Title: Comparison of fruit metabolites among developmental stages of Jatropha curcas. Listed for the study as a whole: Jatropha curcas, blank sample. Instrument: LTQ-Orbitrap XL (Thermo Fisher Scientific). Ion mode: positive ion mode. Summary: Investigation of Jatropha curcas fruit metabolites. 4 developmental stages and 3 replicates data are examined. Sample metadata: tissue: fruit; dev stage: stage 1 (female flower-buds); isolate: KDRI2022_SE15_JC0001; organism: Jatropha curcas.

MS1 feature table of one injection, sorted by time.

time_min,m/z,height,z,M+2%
14.44,362.192,2.2e5,1,-
14.44,177.076,1.1e5,-,-
14.44,362.144,1.0e5,-,-
14.44,318.202,9.4e4,-,-
14.48,430.065,1.6e5,-,-
14.48,274.176,1.4e5,-,-
14.48,331.024,1.2e5,-,-
14.48,307.138,1.2e5,-,-
14.48,202.107,8.2e4,-,-
14.51,311.993,2.6e5,1,-
14.51,215.102,2.3e5,-,-
14.51,145.086,1.2e5,-,-
14.51,325.149,1.1e5,-,-
14.57,120.081,7.9e5,-,-
14.57,867.212,5.6e5,1,15
14.57,757.197,4.3e5,1,11
14.57,332.181,3.4e5,1,-
14.57,390.187,2.6e5,-,-
14.57,199.060,2.6e5,1,-
14.57,181.049,1.5e5,1,-
14.57,320.127,1.4e5,-,-
14.57,101.060,8.8e4,-,-
14.60,396.165,1.1e5,-,-
14.60,362.126,1.1e5,-,-
14.60,415.218,9.4e4,-,-
14.63,166.083,5.5e5,1,-
14.63,166.090,4.7e5,-,-
14.63,246.145,2.1e5,-,-
14.63,166.093,1.5e5,-,-
14.63,506.150,1.3e5,-,-
14.63,163.096,1.2e5,-,-
14.63,166.078,8.4e4,-,-
14.65,654.203,2.9e5,-,-
14.65,490.228,2.8e5,-,-
14.65,149.060,1.9e5,-,-
14.65,260.160,1.9e5,1,-
14.65,547.250,1.4e5,-,-
14.65,984.168,1.4e5,1,-
14.65,319.102,9.0e4,-,-
14.68,166.089,6.2e5,1,35
14.68,166.090,4.5e5,1,49
14.68,324.129,4.2e5,1,-
14.68,192.581,3.0e5,2,-
14.68,354.155,2.6e5,1,-
14.68,382.171,2.5e5,1,-
14.68,474.197,1.9e5,-,-
14.68,422.159,1.8e5,-,-
14.68,184.068,1.1e5,-,-
14.71,189.076,2.6e5,-,-
14.71,290.171,2.2e5,1,-
14.71,326.144,1.6e5,-,-
14.71,206.102,1.6e5,-,-
14.71,458.202,8.7e4,-,-
14.74,505.118,8.2e4,-,-
14.77,203.139,4.4e5,1,-
14.77,204.027,1.2e5,-,-
14.77,249.127,1.1e5,-,-
14.80,159.065,3.7e5,1,-
14.80,310.149,3.2e5,1,-
14.80,323.087,2.6e5,1,-
14.80,421.134,1.8e5,-,-
14.80,318.166,1.8e5,1,-
14.80,295.129,1.7e5,-,-
14.80,113.060,1.3e5,-,-
14.80,131.070,9.7e4,-,-
14.83,195.123,3.9e5,-,-
14.83,376.171,2.7e5,-,-
14.83,240.180,2.2e5,-,-
14.83,288.191,1.3e5,1,-
14.83,453.139,1.1e5,-,-
14.86,121.122,7.1e5,-,-
14.86,243.170,5.2e5,1,-
14.86,232.081,2.8e5,-,-
14.86,208.060,2.6e5,-,-
14.86,549.192,2.5e5,1,-
14.86,532.166,2.4e5,1,-
14.86,348.176,1.0e5,-,-
14.86,333.177,9.5e4,-,-
14.89,836.115,3.8e5,-,-
14.89,422.159,3.1e5,1,-
14.89,233.149,2.7e5,-,-
14.89,189.123,2.4e5,-,-
14.89,218.060,1.3e5,-,-
14.89,283.050,1.2e5,-,-
14.89,507.183,1.2e5,-,-
14.89,302.081,8.9e4,-,-
14.92,209.092,1.5e5,-,-
14.92,274.176,1.3e5,-,-
14.92,320.176,1.3e5,-,-
14.92,281.106,1.2e5,-,-
14.92,404.148,1.1e5,-,-
14.95,287.123,2.2e5,-,-
14.95,260.160,1.4e5,-,-
14.95,247.111,1.1e5,-,-
14.95,138.055,1.0e5,-,-
14.98,177.034,4.0e5,-,-
14.98,588.239,1.0e5,-,-
14.98,286.176,9.2e4,-,-
14.98,449.224,8.7e4,-,-
15.01,387.139,8.5e5,1,-
15.01,188.037,3.1e5,-,-
15.01,334.092,1.6e5,1,-
15.01,440.076,1.2e5,1,-
15.01,392.095,1.0e5,-,-
15.01,360.213,9.5e4,-,-
15.04,850.131,3.3e5,1,12
15.04,323.087,2.8e5,1,-
15.04,227.102,2.6e5,-,-
15.04,758.207,1.8e5,1,-
15.04,332.181,9.2e4,-,-
15.07,783.067,2.2e5,1,11
15.07,150.049,1.3e5,-,-
15.07,589.223,9.6e4,-,-
15.10,246.145,8.1e5,1,-
15.10,290.081,2.6e5,1,-
15.10,242.100,2.0e5,-,-
15.10,491.082,1.7e5,1,-
15.10,670.161,1.2e5,-,-
15.10,258.074,1.1e5,-,-
15.10,312.130,8.6e4,-,-
15.10,461.210,8.2e4,-,-
15.13,611.139,4.4e5,1,4
15.13,145.086,3.2e5,-,-
15.13,163.096,1.9e5,-,-
15.13,276.155,9.3e4,-,-
15.17,915.198,3.6e5,1,15
15.17,247.129,3.3e5,-,-
15.17,261.144,2.6e5,1,-
15.17,279.134,2.3e5,1,-
15.17,346.197,2.0e5,1,-
15.17,298.149,1.6e5,-,-
15.17,243.134,9.7e4,-,-
15.17,332.218,8.4e4,-,-
15.20,370.113,7.3e5,1,-
15.20,344.181,1.3e5,1,-
15.20,306.166,1.1e5,-,-
15.20,237.123,9.0e4,-,-
15.23,223.108,1.5e5,-,-
15.23,196.097,9.2e4,-,-
15.26,242.084,4.0e5,1,-
15.26,326.144,1.4e5,-,-
15.26,318.166,1.2e5,-,-
15.26,1045.261,1.2e5,1,-
15.26,158.118,9.5e4,-,-
15.30,816.219,2.3e5,1,16
15.30,799.192,1.5e5,1,-
15.30,540.192,1.2e5,-,-
15.33,485.092,4.7e5,1,-
15.33,595.144,3.9e5,1,-
15.33,281.149,3.2e5,1,-
15.33,637.140,2.4e5,1,-
15.33,307.139,2.2e5,1,-
15.33,467.082,1.6e5,-,-
15.33,427.181,1.0e5,-,-
15.36,837.118,1.3e5,1,-
15.36,276.108,1.2e5,-,-
15.39,360.132,5.4e5,1,-
15.39,288.192,1.5e5,-,-
15.39,818.104,1.4e5,1,-
15.39,181.053,1.1e5,-,-
15.39,312.165,1.1e5,-,-
15.39,392.155,1.0e5,-,-
15.42,189.123,7.3e5,1,-
15.42,549.192,1.2e5,-,-
15.46,778.240,3.6e5,1,7
15.46,350.144,2.2e5,-,-
15.46,171.065,1.6e5,-,-
15.49,743.203,6.7e5,1,7
15.49,244.040,3.5e5,-,-
15.49,307.060,2.4e5,-,-
15.49,558.229,1.8e5,-,-
15.49,263.070,1.7e5,-,-
15.49,349.107,1.4e5,-,-
15.49,221.024,1.0e5,-,-
15.52,190.050,6.2e5,1,-
15.52,526.114,4.8e5,1,-
15.52,115.039,2.1e5,-,-
15.52,658.156,1.7e5,-,-
15.52,144.066,1.4e5,-,-
15.52,572.245,1.4e5,1,-
15.52,133.050,1.1e5,-,-
15.52,1147.347,8.2e4,-,-
15.55,392.095,8.5e5,1,-
15.55,333.648,2.7e5,2,-
15.55,994.968,1.7e5,1,-
15.55,468.114,1.6e5,-,-
15.55,146.118,1.1e5,-,-
15.55,208.067,8.7e4,-,-
15.58,763.177,5.5e5,1,8
15.58,408.069,5.1e5,1,9
15.58,415.171,4.6e5,1,-
15.58,389.087,3.0e5,2,-
15.58,162.055,3.0e5,-,-
15.58,415.114,2.5e5,1,-
15.58,751.198,2.2e5,2,-
15.58,370.113,2.1e5,1,-
15.58,573.640,1.8e5,2,-
15.58,506.187,1.7e5,-,-
15.58,601.124,1.6e5,1,-
15.58,758.192,1.5e5,2,-
